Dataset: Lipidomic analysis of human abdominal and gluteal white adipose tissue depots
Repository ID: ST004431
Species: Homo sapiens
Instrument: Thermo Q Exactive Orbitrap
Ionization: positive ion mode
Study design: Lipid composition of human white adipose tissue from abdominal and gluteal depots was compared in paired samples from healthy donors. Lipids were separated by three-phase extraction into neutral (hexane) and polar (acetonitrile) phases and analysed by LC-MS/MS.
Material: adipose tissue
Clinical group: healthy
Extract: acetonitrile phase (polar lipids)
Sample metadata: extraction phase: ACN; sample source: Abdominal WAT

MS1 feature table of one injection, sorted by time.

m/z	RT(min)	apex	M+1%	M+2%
856.5838	10.83	5.1e5	-	-
355.0702	10.83	4.5e5	-	-
277.2165	10.83	1.2e5	-	-
502.4118	10.83	1.0e5	-	-
255.2321	10.87	1.0e5	-	-
547.4724	10.92	1.5e5	-	-
469.3295	10.92	1.3e5	-	-
537.3566	10.92	1.1e5	-	-
770.5103	10.96	4.7e5	-	-
582.5106	10.96	4.5e5	-	-
608.5260	10.96	3.0e5	42	-
533.4552	10.96	2.3e5	-	-
358.2015	10.96	1.9e5	-	-
566.8890	10.96	1.3e5	-	-
358.3683	10.96	1.1e5	-	-
613.4811	11.01	3.9e5	-	-
834.5587	11.01	3.3e5	46	-
615.4878	11.01	1.0e5	-	-
476.3293	11.01	9.8e4	-	-
812.4794	11.05	4.7e5	-	-
838.6280	11.05	3.7e5	-	-
730.5389	11.05	3.6e5	53	-
461.3282	11.05	1.2e5	-	-
300.2021	11.05	1.1e5	-	-
824.5590	11.10	6.2e5	-	-
893.5632	11.10	4.0e5	-	-
790.6123	11.10	3.0e5	-	-
787.0704	11.10	2.5e5	-	-
774.0629	11.10	2.4e5	-	-
779.0800	11.10	1.6e5	-	-
371.3272	11.10	1.1e5	-	-
626.5369	11.10	1.1e5	-	-
550.2178	11.14	4.6e5	52	-
774.5656	11.14	3.9e5	89	-
908.5154	11.14	2.1e5	-	-
1054.5200	11.14	2.1e5	-	-
883.5196	11.14	1.4e5	-	-
598.5052	11.14	1.2e5	-	-
634.5413	11.19	5.9e5	44	-
1162.8600	11.19	4.7e5	-	-
817.0625	11.19	4.4e5	-	-
986.5285	11.19	3.9e5	69	-
783.6359	11.19	3.8e5	-	-
820.5816	11.19	3.6e5	-	-
773.0779	11.19	3.6e5	-	-
902.5174	11.19	2.9e5	-	-
880.5368	11.19	2.7e5	-	-
935.5309	11.19	2.1e5	-	-
782.0598	11.19	2.0e5	-	-
721.6469	11.19	2.0e5	-	-
890.5408	11.19	1.4e5	-	-
319.2843	11.19	1.0e5	-	-
263.2372	11.19	9.1e4	-	-
848.5585	11.23	4.8e5	-	-
795.0687	11.23	3.7e5	-	-
917.5623	11.23	2.3e5	-	-
735.5062	11.23	1.9e5	-	-
658.5115	11.23	1.8e5	-	-
281.1748	11.23	1.1e5	-	-
858.5987	11.27	2.6e5	48	-
892.5270	11.27	2.4e5	-	-
546.4558	11.27	2.3e5	-	-
809.6503	11.32	5.5e5	72	-
640.8951	11.36	8.8e4	-	-
764.6405	11.41	6.3e5	57	-
639.4969	11.41	2.6e5	-	-
747.5725	11.45	5.9e5	-	-
804.5843	11.45	2.0e5	-	-
255.2324	11.45	1.1e5	-	-
779.6061	11.50	6.4e5	-	-
866.5403	11.50	5.7e5	-	-
762.5030	11.50	4.5e5	48	-
706.5752	11.50	4.4e5	46	-
821.0862	11.50	3.6e5	59	-
1012.5429	11.50	2.3e5	-	-
688.5275	11.50	2.2e5	-	-
615.4573	11.50	1.8e5	-	-
906.5525	11.50	1.7e5	-	-
928.5333	11.50	1.6e5	-	-
831.6335	11.50	1.3e5	-	-
838.7492	11.50	1.0e5	-	-
330.2644	11.50	9.1e4	-	-
432.2813	11.50	8.1e4	-	-
944.5599	11.54	5.7e5	57	-
880.5072	11.54	3.8e5	73	-
786.7210	11.54	2.8e5	-	-
692.5207	11.54	2.4e5	-	-
550.6296	11.54	1.8e5	-	-
934.5234	11.54	1.3e5	-	-
1080.5326	11.54	1.1e5	-	-
358.3686	11.54	1.0e5	-	-
363.2283	11.54	9.9e4	-	-
342.3733	11.54	9.6e4	-	-
476.3303	11.54	9.5e4	-	-
786.6627	11.59	6.1e5	-	-
363.2931	11.59	9.2e4	-	-
663.4958	11.63	2.6e5	-	-
686.5590	11.63	2.3e5	-	-
908.2392	11.68	4.0e5	87	85
658.5426	11.68	1.9e5	-	-
430.3774	11.68	1.0e5	-	-
257.1000	11.68	7.6e4	-	-
774.5447	11.72	5.5e5	42	-
796.5262	11.72	2.3e5	-	-
550.4178	11.72	1.2e5	-	-
459.3032	11.72	7.3e4	-	-
586.5051	11.76	1.4e5	-	-
306.2429	11.76	7.1e4	-	-
488.3594	11.76	7.0e4	-	-
521.3825	11.81	4.0e5	36	-
844.6078	11.81	3.4e5	54	-
856.5077	11.81	3.2e5	-	-
820.5252	11.81	2.2e5	-	-
924.4946	11.81	1.7e5	-	-
294.2410	11.81	1.1e5	-	-
288.2539	11.85	1.0e5	-	-
834.5602	11.90	5.1e5	40	-
684.2536	11.90	4.8e5	-	-
821.6252	11.90	3.0e5	75	-
744.5214	11.90	3.0e5	-	-
744.6471	11.90	2.5e5	-	-
797.6553	11.90	1.9e5	67	-
772.5430	11.90	1.4e5	-	-
290.8669	11.90	1.2e5	-	-
377.3270	11.90	9.6e4	-	-
429.2616	11.90	9.6e4	-	-
469.3937	11.90	8.4e4	-	-
317.8862	11.90	7.2e4	-	-
399.1788	11.94	4.1e5	19	-
575.4920	11.94	3.7e5	-	-
685.2538	11.94	3.6e5	-	-
686.1407	11.94	3.4e5	-	-
355.0703	11.94	2.9e5	-	-
429.0896	11.94	2.6e5	-	-
669.1786	11.94	2.5e5	-	-
359.0289	11.94	2.2e5	-	-
902.5481	11.94	1.6e5	-	-
505.8643	11.94	1.3e5	-	-
422.8827	11.94	1.2e5	-	-
425.1353	11.94	1.2e5	-	-
1126.8038	11.94	1.1e5	-	-
553.3914	11.94	1.0e5	-	-
312.2536	11.94	9.5e4	-	-
349.0606	11.94	8.4e4	-	-
733.6226	11.99	3.5e5	45	-
439.3157	11.99	1.3e5	-	-
892.7972	11.99	1.1e5	-	-
640.3935	11.99	1.0e5	-	-
277.2166	11.99	9.7e4	-	-
490.8705	11.99	7.4e4	-	-
824.6163	12.03	3.3e5	53	-
670.5638	12.03	1.5e5	-	-
702.8641	12.03	1.4e5	-	-
808.5470	12.03	1.4e5	-	-
263.2376	12.03	9.7e4	-	-
455.3142	12.03	8.7e4	-	-
504.8599	12.03	8.0e4	-	-
253.1802	12.03	8.0e4	-	-
256.9626	12.03	7.1e4	-	-
714.5894	12.08	1.0e5	-	-
311.9297	12.08	9.6e4	-	-
571.4613	12.08	8.6e4	-	-
772.5206	12.12	3.7e5	-	-
792.5536	12.12	2.4e5	-	-
675.5187	12.12	2.3e5	-	-
660.5582	12.12	1.5e5	-	-
840.5730	12.12	1.3e5	-	-
390.3223	12.12	9.0e4	-	-
665.5136	12.17	1.9e5	-	-
537.3573	12.17	1.2e5	-	-
955.7600	12.17	9.7e4	-	-
717.3881	12.21	5.5e5	46	-
584.5262	12.21	4.5e5	44	-
453.4425	12.21	4.5e5	-	-
605.4553	12.21	4.1e5	-	-
744.1718	12.21	4.0e5	69	58
932.4988	12.21	3.3e5	55	-
800.5594	12.21	3.3e5	-	-
814.4965	12.21	2.9e5	-	-
365.2781	12.21	2.6e5	-	-
881.5024	12.21	2.1e5	-	-
266.1731	12.21	1.9e5	-	-
860.5746	12.21	1.8e5	-	-
1000.4869	12.21	1.7e5	-	-
696.6520	12.21	1.7e5	-	-
352.2466	12.21	1.4e5	-	-
696.5792	12.21	1.3e5	-	-
836.5745	12.21	1.1e5	-	-
371.3275	12.21	9.3e4	-	-
433.3324	12.21	9.2e4	-	-
257.0998	12.21	9.0e4	-	-
429.3737	12.21	8.8e4	-	-
375.3226	12.21	7.9e4	-	-
404.3014	12.21	7.5e4	-	-
502.4112	12.21	7.4e4	-	-
854.4822	12.26	2.2e5	-	-
682.3653	12.26	1.5e5	-	-
682.4881	12.26	8.5e4	-	-
966.6968	12.30	2.1e5	-	-
676.5283	12.35	2.7e5	-	-
